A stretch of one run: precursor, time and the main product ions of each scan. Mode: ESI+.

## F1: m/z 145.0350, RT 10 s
56.965:5 62.929:3 84.960:100 97.008:5 102.970:34 120.981:22 121.966:17 122.019:58 138.991:3

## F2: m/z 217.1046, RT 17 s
80.948:12 128.950:8 146.961:6 151.938:5 152.939:38 153.937:7 157.026:8 170.948:8 176.971:8 194.943:38 217.105:100

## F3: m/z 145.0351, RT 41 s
56.965:5 84.960:100 97.008:6 102.970:34 120.981:24 121.966:20 122.019:68 138.991:4

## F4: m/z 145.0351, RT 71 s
56.965:4 84.960:100 97.008:7 102.970:30 120.981:23 121.966:17 122.019:73

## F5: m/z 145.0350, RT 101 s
56.965:5 84.960:100 97.008:7 102.970:32 120.981:22 121.966:14 122.019:71

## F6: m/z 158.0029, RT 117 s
55.935:61 72.937:12 78.997:4 88.968:13 90.948:16 97.008:44 106.992:32 107.950:10 108.958:7 111.968:19 114.971:5 125.002:100 125.961:17 128.951:61 129.979:10 135.945:29 146.961:60 153.956:29

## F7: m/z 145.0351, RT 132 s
56.965:5 84.960:100 97.008:5 102.970:33 120.981:21 121.966:12 122.019:61

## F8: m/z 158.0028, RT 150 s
55.935:55 70.942:4 72.937:11 78.997:6 88.968:12 90.948:12 97.008:43 106.992:29 107.950:9 108.958:5 111.968:18 125.003:100 125.961:16 128.951:56 129.979:14 135.945:27 146.961:51 153.956:25

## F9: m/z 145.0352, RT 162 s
56.965:4 84.960:100 97.008:6 102.970:32 120.981:23 121.966:13 122.019:67

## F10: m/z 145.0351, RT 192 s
56.965:4 62.929:5 84.960:100 97.008:9 102.970:34 120.981:26 121.966:25 122.019:82 138.991:3

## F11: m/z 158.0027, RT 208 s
55.935:41 56.965:4 72.937:8 78.997:4 88.968:8 90.948:13 97.008:45 106.992:32 107.950:7 111.968:9 115.964:4 125.002:100 125.961:12 128.951:41 129.979:5 135.945:21 146.961:43 153.956:20

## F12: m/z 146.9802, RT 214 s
64.927:15 84.960:18 88.952:18 97.008:23 102.970:3 105.954:3 106.963:3 120.981:4 122.019:15 123.023:4 123.964:100 124.015:58 124.974:4 130.008:5 142.025:15 146.981:6

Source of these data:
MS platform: Q Exactive
Study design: NIST SRM 1950 human serum was extracted and serially diluted to benchmark feature-based molecular networking. Dilution factors were run in triplicate with control samples, blanks, QCs and washes.
Sample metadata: run type: blank; method: C18 Polar column, Q Exactive, LC-MS/MS
Title: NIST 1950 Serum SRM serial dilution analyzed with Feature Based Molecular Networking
